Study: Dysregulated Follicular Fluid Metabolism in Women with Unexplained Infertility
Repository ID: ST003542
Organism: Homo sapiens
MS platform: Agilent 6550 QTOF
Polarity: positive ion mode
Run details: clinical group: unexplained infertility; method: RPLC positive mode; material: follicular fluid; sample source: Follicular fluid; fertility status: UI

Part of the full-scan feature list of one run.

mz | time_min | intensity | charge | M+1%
243.1215 | 1.78 | 1.0e3 | - | -
219.0256 | 1.78 | 9.6e2 | - | -
221.0890 | 1.78 | 8.6e2 | - | -
176.1262 | 1.78 | 8.1e2 | - | -
306.1882 | 1.78 | 8.1e2 | - | -
253.1130 | 1.78 | 7.4e2 | - | -
287.0889 | 1.78 | 6.8e2 | - | -
172.0160 | 1.78 | 5.2e2 | - | -
276.9804 | 1.78 | 4.9e2 | - | -
189.0496 | 1.78 | 4.9e2 | - | -
321.1292 | 1.82 | 4.4e3 | 1 | 20
289.2471 | 1.82 | 4.1e3 | - | -
200.1267 | 1.82 | 2.4e3 | - | -
185.1141 | 1.82 | 1.6e3 | - | -
225.1106 | 1.82 | 1.5e3 | - | -
299.1472 | 1.82 | 9.6e2 | - | -
344.2045 | 1.82 | 9.2e2 | - | -
165.0730 | 1.82 | 8.6e2 | - | -
174.0543 | 1.82 | 8.4e2 | - | -
207.1004 | 1.82 | 7.9e2 | - | -
337.1026 | 1.82 | 7.4e2 | - | -
352.2305 | 1.82 | 7.0e2 | - | -
154.0479 | 1.82 | 6.4e2 | - | -
254.1372 | 1.82 | 6.4e2 | - | -
268.1529 | 1.82 | 6.2e2 | - | -
241.1519 | 1.82 | 5.6e2 | - | -
137.0228 | 1.82 | 5.3e2 | - | -
214.1422 | 1.82 | 4.8e2 | - | -
195.0355 | 1.82 | 4.6e2 | - | -
330.1898 | 1.82 | 4.0e2 | - | -
194.9648 | 1.82 | 3.1e2 | - | -
156.1375 | 1.86 | 8.4e3 | 1 | 10
235.1175 | 1.86 | 6.5e3 | 1 | 22
199.1073 | 1.86 | 4.1e3 | - | -
198.1122 | 1.86 | 3.9e3 | - | -
151.0861 | 1.86 | 3.6e3 | - | -
137.0690 | 1.86 | 2.9e3 | - | -
216.1219 | 1.86 | 2.6e3 | - | -
218.1524 | 1.86 | 2.1e3 | - | -
172.0714 | 1.86 | 1.6e3 | - | -
153.1271 | 1.86 | 1.6e3 | - | -
207.1367 | 1.86 | 1.3e3 | - | -
172.0969 | 1.86 | 1.2e3 | - | -
263.0731 | 1.86 | 1.2e3 | - | -
279.1322 | 1.86 | 1.0e3 | - | -
189.1257 | 1.86 | 1.0e3 | - | -
209.1239 | 1.86 | 1.0e3 | - | -
100.1117 | 1.86 | 9.6e2 | - | -
214.1055 | 1.86 | 8.4e2 | - | -
146.0912 | 1.86 | 8.3e2 | - | -
154.1314 | 1.86 | 8.0e2 | - | -
212.1269 | 1.86 | 7.8e2 | - | -
133.0779 | 1.86 | 7.3e2 | - | -
220.0955 | 1.86 | 7.2e2 | - | -
257.0420 | 1.86 | 6.7e2 | - | -
270.1357 | 1.86 | 6.3e2 | - | -
202.1419 | 1.86 | 6.2e2 | - | -
136.9939 | 1.86 | 4.7e2 | - | -
190.0495 | 1.86 | 4.7e2 | - | -
113.1066 | 1.89 | 8.1e3 | - | -
172.0391 | 1.89 | 3.5e3 | - | -
146.1166 | 1.89 | 1.5e3 | - | -
227.1334 | 1.89 | 1.3e3 | - | -
233.0979 | 1.89 | 1.3e3 | - | -
215.1197 | 1.89 | 5.7e2 | - | -
146.9938 | 1.89 | 4.4e2 | - | -
161.1309 | 1.89 | 3.3e2 | - | -
208.1531 | 1.93 | 1.0e4 | - | -
140.1422 | 1.93 | 6.5e2 | - | -
202.1787 | 1.93 | 3.7e2 | - | -
235.1642 | 1.97 | 6.7e3 | - | -
196.0627 | 1.97 | 1.2e3 | - | -
257.1461 | 1.97 | 6.7e2 | - | -
141.0685 | 1.97 | 5.1e2 | - | -
184.0720 | 2.01 | 1.8e3 | - | -
218.1736 | 2.01 | 1.6e3 | - | -
293.0829 | 2.01 | 1.3e3 | - | -
245.2210 | 2.01 | 1.3e3 | - | -
143.0700 | 2.01 | 8.5e2 | - | -
161.0589 | 2.01 | 5.2e2 | - | -
296.3037 | 2.01 | 4.7e2 | - | -
193.0480 | 2.01 | 3.7e2 | - | -
258.1688 | 2.05 | 7.2e3 | 1 | 18
191.9994 | 2.05 | 5.4e2 | - | -
280.0910 | 2.09 | 1.3e3 | - | -
160.0983 | 2.09 | 1.1e3 | - | -
197.0306 | 2.09 | 5.0e2 | - | -
107.5446 | 2.09 | 3.7e2 | - | -
148.1135 | 2.12 | 1.3e3 | - | -
143.1062 | 2.12 | 1.2e3 | - | -
216.1580 | 2.12 | 7.6e2 | - | -
132.8886 | 2.12 | 4.7e2 | - | -
227.1372 | 2.15 | 2.3e3 | - | -
120.1004 | 2.15 | 1.5e3 | - | -
132.0464 | 2.15 | 1.0e3 | - | -
257.1955 | 2.15 | 4.4e2 | - | -
136.0749 | 2.19 | 2.9e3 | - | -
184.1181 | 2.19 | 2.4e3 | - | -
203.1457 | 2.19 | 1.1e3 | - | -
245.1369 | 2.19 | 5.9e2 | - | -
192.1006 | 2.19 | 5.5e2 | - | -
140.1063 | 2.19 | 4.3e2 | - | -
245.1848 | 2.19 | 4.1e2 | - | -
188.1271 | 2.24 | 2.1e3 | - | -
225.1099 | 2.24 | 1.4e3 | - | -
154.0294 | 2.24 | 1.3e3 | - | -
172.0960 | 2.24 | 1.1e3 | - | -
160.0954 | 2.24 | 1.0e3 | - | -
291.1203 | 2.24 | 1.0e3 | - | -
313.1613 | 2.24 | 9.9e2 | - | -
200.1631 | 2.24 | 9.9e2 | - | -
255.1233 | 2.24 | 9.0e2 | - | -
176.0716 | 2.24 | 9.0e2 | - | -
131.0682 | 2.24 | 8.6e2 | - | -
177.0890 | 2.24 | 8.0e2 | - | -
221.0838 | 2.24 | 7.9e2 | - | -
287.0899 | 2.24 | 7.7e2 | - | -
186.0673 | 2.24 | 7.2e2 | - | -
224.0912 | 2.24 | 5.8e2 | - | -
239.0517 | 2.24 | 4.4e2 | - | -
127.1114 | 2.24 | 3.7e2 | - | -
251.1983 | 2.24 | 3.5e2 | - | -
294.1318 | 2.24 | 3.4e2 | - | -
254.1596 | 2.27 | 8.1e3 | 1 | 18
110.0701 | 2.27 | 6.2e3 | - | -
166.0712 | 2.27 | 4.5e3 | - | -
155.1162 | 2.27 | 3.1e3 | - | -
174.1218 | 2.27 | 2.5e3 | - | -
203.0798 | 2.27 | 2.0e3 | - | -
123.0423 | 2.27 | 1.8e3 | - | -
219.0793 | 2.27 | 1.8e3 | - | -
121.0390 | 2.27 | 1.7e3 | - | -
235.0720 | 2.27 | 1.6e3 | - | -
101.1061 | 2.27 | 1.5e3 | - | -
227.1315 | 2.27 | 1.4e3 | - | -
150.0757 | 2.27 | 1.3e3 | - | -
298.0948 | 2.27 | 1.1e3 | - | -
252.1423 | 2.27 | 9.8e2 | - | -
237.0720 | 2.27 | 9.1e2 | - | -
337.1245 | 2.27 | 9.0e2 | - | -
244.1161 | 2.27 | 8.9e2 | - | -
265.1072 | 2.27 | 8.7e2 | - | -
208.0970 | 2.27 | 8.6e2 | - | -
140.0550 | 2.27 | 7.7e2 | - | -
174.0864 | 2.27 | 7.7e2 | - | -
307.0980 | 2.27 | 7.5e2 | - | -
162.0553 | 2.27 | 7.4e2 | - | -
179.0247 | 2.27 | 7.0e2 | - | -
263.1383 | 2.27 | 7.0e2 | - | -
220.0944 | 2.27 | 6.9e2 | - | -
245.1398 | 2.27 | 6.8e2 | - | -
282.1692 | 2.27 | 5.8e2 | - | -
189.1273 | 2.27 | 5.7e2 | - | -
210.0787 | 2.27 | 4.5e2 | - | -
189.0460 | 2.27 | 4.2e2 | - | -
292.1246 | 2.27 | 3.7e2 | - | -
193.9940 | 2.27 | 3.3e2 | - | -
124.0753 | 2.31 | 9.1e3 | - | -
170.0804 | 2.31 | 7.7e3 | - | -
183.0989 | 2.31 | 5.2e3 | - | -
268.1320 | 2.31 | 5.1e3 | - | -
120.0811 | 2.31 | 3.8e3 | - | -
157.0851 | 2.31 | 3.5e3 | - | -
247.1088 | 2.31 | 2.9e3 | 1 | 25
171.0619 | 2.31 | 2.3e3 | - | -
163.0380 | 2.31 | 2.0e3 | - | -
234.0735 | 2.31 | 2.0e3 | - | -
245.0987 | 2.31 | 1.9e3 | - | -
191.0838 | 2.31 | 1.8e3 | - | -
271.1136 | 2.31 | 1.8e3 | 1 | 27
192.0633 | 2.31 | 1.5e3 | - | -
158.0817 | 2.31 | 1.5e3 | - | -
290.1580 | 2.31 | 1.3e3 | - | -
207.1050 | 2.31 | 1.0e3 | - | -
180.0706 | 2.31 | 1.0e3 | - | -
213.0750 | 2.31 | 9.9e2 | - | -
119.0599 | 2.31 | 9.5e2 | - | -
202.1157 | 2.31 | 9.3e2 | - | -
237.0690 | 2.31 | 9.0e2 | - | -
178.0855 | 2.31 | 8.7e2 | - | -
264.1251 | 2.31 | 8.0e2 | - | -
228.1240 | 2.31 | 8.0e2 | - | -
220.0894 | 2.31 | 7.3e2 | - | -
294.1895 | 2.31 | 6.9e2 | - | -
202.0474 | 2.31 | 6.6e2 | - | -
337.0808 | 2.31 | 6.4e2 | - | -
214.1424 | 2.31 | 6.1e2 | - | -
349.1372 | 2.31 | 6.0e2 | - | -
315.1424 | 2.31 | 5.8e2 | - | -
267.1560 | 2.31 | 5.5e2 | - | -
311.1491 | 2.31 | 5.2e2 | - | -
204.0632 | 2.31 | 5.1e2 | - | -
214.0861 | 2.31 | 4.2e2 | - | -
117.9936 | 2.31 | 4.1e2 | - | -
229.1516 | 2.31 | 3.9e2 | - | -
230.0816 | 2.31 | 3.8e2 | - | -
183.1105 | 2.34 | 6.7e3 | - | -
251.1058 | 2.34 | 5.5e3 | 1 | 29
215.1255 | 2.34 | 2.9e3 | - | -
154.0857 | 2.34 | 2.8e3 | - | -
269.1352 | 2.34 | 2.0e3 | - | -
286.1418 | 2.34 | 1.7e3 | 1 | 33
261.1238 | 2.34 | 1.6e3 | - | -
133.0649 | 2.34 | 1.6e3 | - | -
170.1169 | 2.34 | 1.3e3 | - | -
323.0933 | 2.34 | 1.3e3 | - | -
209.0786 | 2.34 | 1.3e3 | - | -
134.0608 | 2.34 | 1.1e3 | - | -
134.1164 | 2.34 | 1.0e3 | - | -
272.1713 | 2.34 | 8.2e2 | - | -
122.0693 | 2.34 | 7.8e2 | - | -
225.0742 | 2.34 | 6.9e2 | - | -
113.0230 | 2.34 | 6.6e2 | - | -
295.1161 | 2.34 | 6.2e2 | - | -
313.0681 | 2.34 | 5.5e2 | - | -
306.1886 | 2.34 | 5.3e2 | - | -
303.1330 | 2.34 | 4.8e2 | - | -
231.1337 | 2.34 | 3.6e2 | - | -
116.1065 | 2.38 | 4.1e3 | - | -
267.1202 | 2.38 | 1.4e3 | - | -
224.1274 | 2.38 | 1.3e3 | - | -
127.0848 | 2.38 | 1.3e3 | - | -
199.0005 | 2.38 | 1.2e3 | - | -
225.1470 | 2.38 | 1.1e3 | - | -
279.0390 | 2.38 | 6.4e2 | - | -
151.0379 | 2.38 | 5.8e2 | - | -
314.1578 | 2.38 | 4.3e2 | - | -
327.0508 | 2.38 | 4.0e2 | - | -
292.1188 | 2.38 | 3.7e2 | - | -
175.0459 | 2.43 | 8.0e3 | - | -
142.0857 | 2.43 | 4.5e3 | - | -
242.1377 | 2.43 | 2.3e3 | - | -
222.1120 | 2.43 | 2.0e3 | - | -
134.0694 | 2.43 | 9.7e2 | - | -
147.0561 | 2.43 | 8.9e2 | - | -
144.0644 | 2.43 | 8.6e2 | - | -
223.0955 | 2.43 | 8.5e2 | - | -
109.0102 | 2.43 | 7.9e2 | - | -
284.1402 | 2.43 | 6.3e2 | - | -
262.1264 | 2.43 | 5.2e2 | - | -
238.0704 | 2.43 | 4.9e2 | - | -
289.1750 | 2.43 | 4.3e2 | - | -
108.0442 | 2.48 | 1.4e4 | 1 | 8
168.0646 | 2.48 | 6.8e3 | - | -
132.1013 | 2.48 | 3.3e3 | - | -
162.0370 | 2.48 | 2.4e3 | - | -
184.1310 | 2.48 | 1.6e3 | - | -
155.0689 | 2.48 | 1.6e3 | - | -
192.1584 | 2.48 | 1.4e3 | - | -
260.1481 | 2.48 | 7.4e2 | - | -
164.1073 | 2.48 | 6.8e2 | - | -
212.0921 | 2.48 | 5.5e2 | - | -
290.1944 | 2.48 | 5.1e2 | - | -
284.0923 | 2.48 | 4.8e2 | - | -
218.1741 | 2.52 | 6.8e3 | 1 | 12
194.0800 | 2.52 | 5.5e3 | - | -
143.0813 | 2.52 | 3.3e3 | - | -
142.1216 | 2.52 | 2.5e3 | - | -
229.0398 | 2.52 | 2.0e3 | - | -
126.1008 | 2.52 | 1.5e3 | - | -
255.1198 | 2.52 | 1.3e3 | - | -
137.0046 | 2.52 | 1.1e3 | - | -
214.1075 | 2.52 | 8.7e2 | - | -
280.1516 | 2.52 | 7.1e2 | - | -
172.0181 | 2.52 | 6.4e2 | - | -
165.1263 | 2.52 | 5.4e2 | - | -
221.1169 | 2.52 | 5.3e2 | - | -
244.1890 | 2.52 | 3.9e2 | - | -
542.5885 | 2.52 | 3.5e2 | - | -
149.0686 | 2.55 | 2.4e3 | - | -
185.0757 | 2.55 | 1.8e3 | - | -
207.0578 | 2.55 | 1.1e3 | - | -
164.0710 | 2.55 | 8.1e2 | - | -
243.1004 | 2.55 | 7.9e2 | - | -
240.0791 | 2.55 | 7.5e2 | - | -
329.1550 | 2.55 | 7.5e2 | - | -
114.1269 | 2.55 | 7.3e2 | - | -
268.1022 | 2.55 | 5.8e2 | - | -
252.1576 | 2.55 | 5.6e2 | - | -
237.1467 | 2.55 | 5.6e2 | - | -
236.0869 | 2.55 | 5.3e2 | - | -
277.1175 | 2.55 | 5.0e2 | - | -
287.1514 | 2.55 | 3.9e2 | - | -
309.1690 | 2.55 | 3.8e2 | - | -
328.1722 | 2.55 | 3.6e2 | - | -
166.0479 | 2.55 | 3.6e2 | - | -
135.0523 | 2.59 | 1.6e3 | - | -
167.0749 | 2.59 | 1.4e3 | - | -
233.1493 | 2.59 | 1.1e3 | - | -
253.1544 | 2.59 | 1.1e3 | - | -
283.1618 | 2.59 | 1.0e3 | - | -
189.0916 | 2.59 | 6.5e2 | - | -
272.0889 | 2.59 | 6.3e2 | - | -
265.1425 | 2.59 | 5.7e2 | - | -
241.1475 | 2.59 | 5.7e2 | - | -
146.9938 | 2.59 | 5.3e2 | - | -
150.9419 | 2.59 | 5.0e2 | - | -
133.0284 | 2.59 | 4.7e2 | - | -
332.2050 | 2.59 | 4.4e2 | - | -
101.0214 | 2.59 | 4.2e2 | - | -
266.1026 | 2.59 | 3.4e2 | - | -
109.1007 | 2.63 | 8.3e3 | 1 | 9
130.0643 | 2.63 | 4.6e3 | - | -
256.1147 | 2.63 | 3.8e3 | 1 | 15
200.1269 | 2.63 | 3.2e3 | - | -
211.1047 | 2.63 | 2.9e3 | - | -
213.1208 | 2.63 | 2.5e3 | - | -
167.1058 | 2.63 | 2.4e3 | - | -
149.0954 | 2.63 | 1.9e3 | - | -
248.1470 | 2.63 | 1.5e3 | - | -
193.0861 | 2.63 | 1.4e3 | - | -
147.0440 | 2.63 | 1.4e3 | - | -
281.1465 | 2.63 | 1.2e3 | - | -
141.0909 | 2.63 | 1.2e3 | - | -
146.0796 | 2.63 | 1.2e3 | - | -
157.0975 | 2.63 | 1.1e3 | - | -
287.2424 | 2.63 | 1.1e3 | - | -
182.1163 | 2.63 | 1.1e3 | - | -
157.0647 | 2.63 | 1.0e3 | - | -
263.1380 | 2.63 | 9.8e2 | - | -
101.0709 | 2.63 | 8.1e2 | - | -
241.1519 | 2.63 | 7.8e2 | - | -
221.0797 | 2.63 | 7.5e2 | - | -
265.1742 | 2.63 | 7.1e2 | - | -
165.0524 | 2.63 | 6.6e2 | - | -
301.1181 | 2.63 | 6.6e2 | - | -
133.1331 | 2.63 | 6.1e2 | - | -
238.1448 | 2.63 | 5.4e2 | - | -
270.1346 | 2.63 | 5.3e2 | - | -
148.0747 | 2.63 | 4.8e2 | - | -
251.1993 | 2.63 | 4.6e2 | - | -
352.2307 | 2.63 | 3.7e2 | - | -
240.1590 | 2.63 | 3.0e2 | - | -
156.1010 | 2.67 | 3.7e3 | - | -
271.1670 | 2.67 | 2.3e3 | - | -
141.0643 | 2.67 | 1.9e3 | - | -
152.0536 | 2.67 | 1.6e3 | - | -
145.0734 | 2.67 | 1.5e3 | - | -
189.1588 | 2.67 | 1.4e3 | - | -
279.1900 | 2.67 | 1.4e3 | - | -
180.1012 | 2.67 | 1.3e3 | - | -
179.0198 | 2.67 | 1.2e3 | - | -
215.1328 | 2.67 | 1.1e3 | - | -
276.1785 | 2.67 | 9.9e2 | - | -
267.1588 | 2.67 | 8.3e2 | - | -
152.0156 | 2.67 | 8.0e2 | - | -
383.3283 | 2.67 | 5.0e2 | - | -
349.1404 | 2.67 | 3.8e2 | - | -
288.1774 | 2.67 | 3.6e2 | - | -
109.0650 | 2.71 | 3.1e3 | - | -
251.1593 | 2.71 | 2.0e3 | - | -
218.0913 | 2.71 | 1.7e3 | - | -
127.0367 | 2.71 | 1.2e3 | - | -
199.1419 | 2.71 | 1.2e3 | - | -
231.0847 | 2.71 | 8.8e2 | - | -
353.1040 | 2.71 | 8.4e2 | - | -
226.0845 | 2.71 | 7.0e2 | - | -
175.0751 | 2.71 | 6.9e2 | - | -
142.0471 | 2.71 | 6.6e2 | - | -
157.0164 | 2.71 | 6.5e2 | - | -
180.0193 | 2.71 | 6.4e2 | - | -
256.2619 | 2.71 | 5.2e2 | - | -
114.0155 | 2.71 | 5.1e2 | - | -
289.1195 | 2.71 | 4.7e2 | - | -
262.1635 | 2.71 | 4.0e2 | - | -
189.9908 | 2.71 | 3.8e2 | - | -
193.1582 | 2.71 | 3.5e2 | - | -
466.2607 | 2.71 | 3.5e2 | - | -
123.0800 | 2.78 | 8.8e3 | - | -
275.1088 | 2.78 | 4.5e3 | 1 | 11
209.1233 | 2.78 | 2.1e3 | - | -
209.0775 | 2.78 | 8.7e2 | - | -
244.1132 | 2.78 | 8.5e2 | - | -
106.0660 | 2.78 | 8.4e2 | - | -
281.1045 | 2.78 | 7.0e2 | - | -
201.1253 | 2.78 | 6.6e2 | - | -
222.0759 | 2.78 | 6.0e2 | - | -
282.1248 | 2.78 | 5.9e2 | - | -
129.0672 | 2.78 | 5.7e2 | - | -
161.0385 | 2.78 | 4.3e2 | - | -
145.0493 | 2.82 | 6.4e3 | - | -
135.0803 | 2.82 | 2.5e3 | - | -
230.1380 | 2.82 | 1.2e3 | - | -
109.0281 | 2.82 | 9.9e2 | - | -
333.2733 | 2.82 | 8.9e2 | - | -
181.0149 | 2.82 | 7.0e2 | - | -
212.1308 | 2.82 | 5.5e2 | - | -
228.1582 | 2.82 | 5.1e2 | - | -
154.0860 | 2.85 | 3.1e3 | - | -
202.1427 | 2.85 | 2.6e3 | - | -
316.1740 | 2.85 | 1.7e3 | 1 | 33
192.1027 | 2.85 | 8.8e2 | - | -
103.0384 | 2.85 | 5.8e2 | - | -
244.1535 | 2.85 | 5.5e2 | - | -
132.8890 | 2.85 | 4.2e2 | - | -
295.2470 | 2.85 | 4.0e2 | - | -
257.1519 | 2.85 | 3.7e2 | - | -
229.0994 | 2.90 | 2.6e3 | - | -
169.0868 | 2.90 | 2.6e3 | - | -
139.0845 | 2.90 | 1.9e3 | - | -
